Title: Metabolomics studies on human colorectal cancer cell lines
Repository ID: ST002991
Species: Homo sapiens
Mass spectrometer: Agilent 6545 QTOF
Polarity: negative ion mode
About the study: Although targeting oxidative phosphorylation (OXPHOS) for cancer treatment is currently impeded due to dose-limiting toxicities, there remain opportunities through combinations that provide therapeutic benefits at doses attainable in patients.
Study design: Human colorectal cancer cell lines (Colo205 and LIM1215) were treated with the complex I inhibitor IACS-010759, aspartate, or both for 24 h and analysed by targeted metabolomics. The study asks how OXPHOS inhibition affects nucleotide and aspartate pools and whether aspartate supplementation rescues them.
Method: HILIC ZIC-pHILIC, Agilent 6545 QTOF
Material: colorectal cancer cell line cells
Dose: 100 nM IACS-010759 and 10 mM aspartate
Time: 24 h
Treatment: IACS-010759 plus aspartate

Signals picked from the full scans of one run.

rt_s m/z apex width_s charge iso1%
1831 345.000 3.0e3 5 - -
1832 164.003 3.0e3 39 - -
1832 346.935 2.7e3 45 - -
1833 794.950 6.4e3 83 - -
1835 469.944 3.8e3 43 - -
1835 225.004 2.2e3 5 - -
1835 139.999 2.3e3 24 - -
1837 494.993 5.1e3 5 - -
1837 247.460 4.8e3 5 - -
1838 644.959 5.7e3 131 - -
1838 247.453 5.0e3 16 - -
1839 344.041 5.1e3 26 - -
1840 345.000 3.7e3 18 - -
1840 652.086 3.4e3 25 - -
1840 138.020 3.0e3 62 - -
1840 344.064 2.3e3 5 - -
1841 828.990 3.1e3 131 - -
1841 245.917 2.5e3 49 - -
1841 166.054 5.3e3 236 - -
1842 617.065 3.0e3 25 - -
1842 694.988 2.4e3 7 - -
1843 418.099 8.4e3 8 1 21
1843 326.051 4.0e3 11 - -
1843 293.177 4.4e3 71 - -
1843 208.042 3.3e3 25 - -
1843 293.197 2.6e3 14 - -
1844 342.047 3.1e3 19 - -
1845 581.959 2.5e3 83 - -
1846 433.067 5.8e3 72 - -
1846 436.109 5.5e3 5 - -
1846 726.106 2.4e3 28 - -
1848 416.112 4.9e3 9 - -
1848 245.004 3.5e3 34 - -
1848 344.063 2.4e3 7 - -
1849 163.988 5.5e3 42 - -
1849 599.098 2.7e3 39 2 85
1850 86.011 5.5e3 83 - -
1850 135.985 2.3e3 28 - -
1850 326.030 7.0e3 12 - -
1850 562.898 3.4e3 5 - -
1852 517.067 2.3e3 31 - -
1852 251.049 2.6e3 17 - -
1853 373.104 3.4e3 59 - -
1853 265.147 2.9e3 36 - -
1853 141.924 2.6e3 48 - -
1854 164.984 1.0e4 44 - -
1854 326.051 4.3e3 12 - -
1854 807.990 3.2e3 126 - -
1854 394.998 4.8e3 11 - -
1854 433.092 3.0e3 12 - -
1854 372.098 2.8e3 67 - -
1854 224.021 2.7e3 31 - -
1855 938.004 3.8e3 123 - -
1855 498.977 3.0e3 25 - -
1855 389.078 2.6e3 36 - -
1856 262.988 4.2e3 64 - -
1856 444.995 4.2e3 6 - -
1856 189.031 3.7e3 43 - -
1857 799.134 6.8e3 42 - -
1857 87.007 4.2e3 30 - -
1858 391.094 3.1e3 29 - -
1858 250.977 3.2e3 5 - -
1859 800.135 3.6e3 60 - -
1859 508.065 3.3e3 15 - -
1860 616.064 6.9e3 55 1 41
1860 562.897 3.0e3 4 - -
1860 344.062 2.9e3 7 - -
1860 295.003 2.7e3 11 - -
1860 416.089 9.9e3 77 - -
1860 166.070 2.4e3 46 - -
1860 66.010 2.3e3 22 - -
1861 345.000 3.9e3 5 - -
1912 252.012 3.0e3 10 - -
1914 234.021 2.6e3 5 - -
1934 337.905 3.2e3 24 - -
1936 94.981 3.4e3 22 - -
1936 94.993 2.7e3 14 - -
1937 190.014 9.0e3 9 1 21
1937 252.034 7.0e3 9 - -
1937 119.049 5.9e3 3 - -
1937 146.025 5.7e3 3 - -
1937 799.131 5.1e3 5 1 60
1937 190.031 4.6e3 9 - -
1937 616.062 4.1e3 7 1 41
1937 434.097 4.1e3 3 - -
1937 1169.972 3.9e3 9 1 23
1937 817.145 3.3e3 6 1 60
1937 416.087 3.0e3 6 - -
1937 560.874 3.0e3 10 - -
1937 373.083 2.8e3 7 - -
1937 329.092 2.6e3 4 - -
1937 126.905 2.5e3 4 - -
1937 634.073 2.4e3 3 1 38
1937 86.000 2.3e3 7 - -
1937 146.040 2.3e3 7 - -
